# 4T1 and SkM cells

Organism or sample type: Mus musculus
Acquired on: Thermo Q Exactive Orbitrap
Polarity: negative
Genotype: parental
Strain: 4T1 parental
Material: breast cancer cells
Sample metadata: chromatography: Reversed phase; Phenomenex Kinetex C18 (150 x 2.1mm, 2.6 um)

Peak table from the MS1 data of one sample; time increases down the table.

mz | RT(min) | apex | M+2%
127.050 | 3.27 | 3.7e3 | -
144.991 | 3.27 | 3.5e3 | -
150.001 | 3.27 | 3.5e3 | -
203.032 | 3.27 | 3.5e3 | -
647.306 | 3.27 | 3.2e3 | -
87.019 | 3.27 | 4.3e3 | -
93.000 | 3.27 | 4.0e3 | -
160.910 | 3.27 | 3.8e3 | -
301.096 | 3.29 | 3.7e3 | -
160.937 | 3.30 | 5.3e3 | -
143.990 | 3.30 | 4.1e3 | -
213.186 | 3.30 | 4.1e3 | -
273.075 | 3.30 | 4.0e3 | -
232.924 | 3.30 | 3.6e3 | -
157.051 | 3.31 | 8.4e4 | -
122.035 | 3.31 | 8.1e4 | -
147.030 | 3.31 | 8.1e4 | -
120.055 | 3.31 | 7.8e4 | -
132.056 | 3.31 | 7.5e4 | -
118.040 | 3.31 | 7.0e4 | -
120.019 | 3.31 | 6.2e4 | -
108.019 | 3.31 | 6.2e4 | -
121.051 | 3.31 | 5.8e4 | -
134.035 | 3.31 | 5.2e4 | -
147.067 | 3.31 | 4.9e4 | -
93.008 | 3.31 | 4.9e4 | -
104.024 | 3.31 | 4.7e4 | -
172.062 | 3.31 | 4.6e4 | -
99.019 | 3.31 | 4.5e4 | -
116.024 | 3.31 | 4.5e4 | -
159.067 | 3.31 | 4.5e4 | -
141.019 | 3.31 | 4.3e4 | -
186.078 | 3.31 | 4.1e4 | -
171.067 | 3.31 | 4.0e4 | -
163.062 | 3.31 | 4.0e4 | -
117.019 | 3.31 | 3.9e4 | -
124.014 | 3.31 | 3.9e4 | -
155.035 | 3.31 | 3.6e4 | -
158.046 | 3.31 | 3.5e4 | -
170.046 | 3.31 | 3.4e4 | -
159.030 | 3.31 | 3.3e4 | -
136.050 | 3.31 | 3.0e4 | -
65.013 | 3.31 | 3.0e4 | -
143.035 | 3.31 | 2.6e4 | -
132.019 | 3.31 | 2.5e4 | -
145.015 | 3.31 | 2.5e4 | -
118.003 | 3.31 | 2.4e4 | -
149.046 | 3.31 | 2.4e4 | -
182.046 | 3.31 | 2.3e4 | -
198.078 | 3.31 | 2.3e4 | -
144.056 | 3.31 | 2.3e4 | -
213.089 | 3.31 | 2.3e4 | -
184.062 | 3.31 | 2.2e4 | -
135.030 | 3.31 | 2.2e4 | -
148.051 | 3.31 | 2.1e4 | -
174.041 | 3.31 | 2.1e4 | -
69.008 | 3.31 | 2.1e4 | -
146.035 | 3.31 | 1.9e4 | -
169.051 | 3.31 | 1.9e4 | -
173.046 | 3.31 | 1.7e4 | -
211.073 | 3.31 | 1.7e4 | -
196.062 | 3.31 | 1.6e4 | -
102.008 | 3.31 | 1.6e4 | -
144.019 | 3.31 | 1.6e4 | -
103.016 | 3.31 | 1.5e4 | -
161.082 | 3.31 | 1.4e4 | -
142.015 | 3.31 | 1.4e4 | -
144.043 | 3.31 | 1.4e4 | -
210.078 | 3.31 | 1.3e4 | -
171.030 | 3.31 | 1.3e4 | -
80.000 | 3.31 | 1.2e4 | -
163.025 | 3.31 | 1.1e4 | -
172.025 | 3.31 | 1.1e4 | -
156.056 | 3.31 | 1.1e4 | -
148.062 | 3.31 | 1.1e4 | -
227.105 | 3.31 | 9.9e3 | -
150.030 | 3.31 | 9.1e3 | -
169.038 | 3.31 | 8.0e3 | -
185.046 | 3.31 | 7.9e3 | -
213.052 | 3.31 | 7.5e3 | -
184.026 | 3.31 | 7.4e3 | -
109.003 | 3.31 | 7.4e3 | -
175.025 | 3.31 | 7.2e3 | -
129.032 | 3.31 | 7.1e3 | -
140.024 | 3.31 | 6.5e3 | -
82.016 | 3.31 | 6.5e3 | -
158.071 | 3.31 | 6.4e3 | -
106.003 | 3.31 | 6.4e3 | -
226.084 | 3.31 | 6.3e3 | -
162.041 | 3.31 | 6.1e3 | -
236.069 | 3.31 | 5.9e3 | -
227.068 | 3.31 | 5.6e3 | -
162.030 | 3.31 | 5.6e3 | -
181.051 | 3.31 | 5.6e3 | -
238.084 | 3.31 | 5.4e3 | -
165.041 | 3.31 | 5.3e3 | -
105.032 | 3.31 | 5.3e3 | -
199.037 | 3.31 | 5.0e3 | -
119.047 | 3.31 | 4.7e3 | -
204.088 | 3.31 | 4.3e3 | -
250.085 | 3.31 | 4.1e3 | -
765.556 | 3.31 | 3.0e3 | -
168.031 | 3.32 | 1.6e4 | -
128.012 | 3.32 | 1.1e4 | -
235.073 | 3.32 | 4.1e3 | -
152.046 | 3.32 | 3.0e3 | -
156.066 | 3.32 | 2.6e3 | -
99.924 | 3.32 | 1.3e4 | -
209.004 | 3.32 | 3.9e3 | -
446.243 | 3.32 | 2.8e3 | -
162.019 | 3.32 | 2.5e3 | -
264.100 | 3.33 | 4.7e3 | -
462.351 | 3.33 | 2.7e3 | -
125.899 | 3.34 | 8.4e3 | -
255.088 | 3.34 | 4.6e3 | -
780.573 | 3.34 | 4.3e3 | -
135.894 | 3.35 | 2.3e4 | -
172.957 | 3.35 | 1.6e4 | -
299.044 | 3.35 | 4.8e3 | -
157.871 | 3.35 | 4.4e3 | -
818.592 | 3.35 | 4.4e3 | -
213.015 | 3.35 | 3.7e3 | -
201.957 | 3.35 | 3.7e3 | -
394.299 | 3.35 | 3.5e3 | -
146.907 | 3.35 | 3.1e3 | -
539.327 | 3.35 | 2.7e3 | -
312.172 | 3.37 | 1.6e4 | -
153.022 | 3.37 | 3.8e3 | -
85.003 | 3.37 | 3.2e3 | -
158.911 | 3.37 | 3.1e3 | -
212.005 | 3.37 | 3.0e3 | -
117.019 | 3.38 | 2.3e4 | -
114.935 | 3.38 | 1.1e4 | -
136.014 | 3.38 | 5.8e3 | -
590.339 | 3.38 | 4.6e3 | -
183.042 | 3.38 | 4.4e3 | -
756.530 | 3.38 | 3.7e3 | -
279.233 | 3.38 | 3.3e3 | -
595.422 | 3.38 | 3.1e3 | -
401.141 | 3.38 | 3.0e3 | -
129.030 | 3.38 | 2.6e3 | -
171.047 | 3.39 | 2.8e3 | -
589.517 | 3.39 | 1.6e4 | -
345.282 | 3.39 | 9.4e3 | -
78.917 | 3.39 | 4.3e3 | -
144.991 | 3.39 | 4.1e3 | -
591.321 | 3.39 | 3.9e3 | -
835.635 | 3.39 | 3.4e3 | -
254.221 | 3.39 | 3.0e3 | -
445.372 | 3.40 | 1.0e5 | -
319.241 | 3.40 | 9.6e4 | 33
567.536 | 3.40 | 6.3e4 | -
341.223 | 3.40 | 4.2e4 | 30
757.657 | 3.40 | 3.9e4 | 24
351.252 | 3.40 | 3.1e4 | -
523.349 | 3.40 | 1.6e4 | -
589.469 | 3.40 | 1.5e4 | -
343.286 | 3.40 | 1.4e4 | -
293.180 | 3.40 | 7.9e3 | -
207.012 | 3.40 | 7.4e3 | -
423.182 | 3.40 | 7.3e3 | -
691.537 | 3.40 | 6.6e3 | -
925.845 | 3.40 | 6.4e3 | -
140.045 | 3.40 | 4.8e3 | -
145.086 | 3.40 | 4.0e3 | -
344.174 | 3.40 | 3.8e3 | -
91.029 | 3.41 | 5.3e4 | -
109.039 | 3.41 | 4.9e4 | -
110.035 | 3.41 | 2.3e4 | -
95.024 | 3.41 | 2.1e4 | -
82.028 | 3.41 | 1.9e4 | -
138.066 | 3.41 | 1.7e4 | -
99.924 | 3.41 | 1.5e4 | -
105.044 | 3.41 | 1.4e4 | -
84.027 | 3.41 | 1.1e4 | -
165.077 | 3.41 | 8.8e3 | -
178.061 | 3.41 | 7.5e3 | -
286.084 | 3.41 | 3.6e3 | -
248.080 | 3.42 | 4.2e4 | -
393.311 | 3.42 | 4.3e3 | -
164.034 | 3.42 | 3.3e3 | -
180.033 | 3.43 | 4.6e4 | -
309.280 | 3.43 | 3.5e4 | -
313.165 | 3.43 | 6.4e3 | -
95.975 | 3.43 | 6.3e3 | -
149.993 | 3.43 | 4.4e3 | -
160.942 | 3.43 | 4.2e3 | -
157.025 | 3.43 | 3.6e3 | -
216.089 | 3.43 | 3.5e3 | -
287.080 | 3.44 | 2.9e3 | -
421.148 | 3.44 | 3.4e3 | -
144.065 | 3.45 | 2.6e3 | -
108.901 | 3.46 | 7.7e3 | -
196.010 | 3.47 | 6.0e3 | -
426.187 | 3.47 | 3.6e3 | -
178.987 | 3.47 | 3.3e3 | -
108.019 | 3.49 | 7.6e4 | -
116.024 | 3.49 | 7.6e4 | -
91.029 | 3.49 | 7.3e4 | -
93.008 | 3.49 | 7.0e4 | -
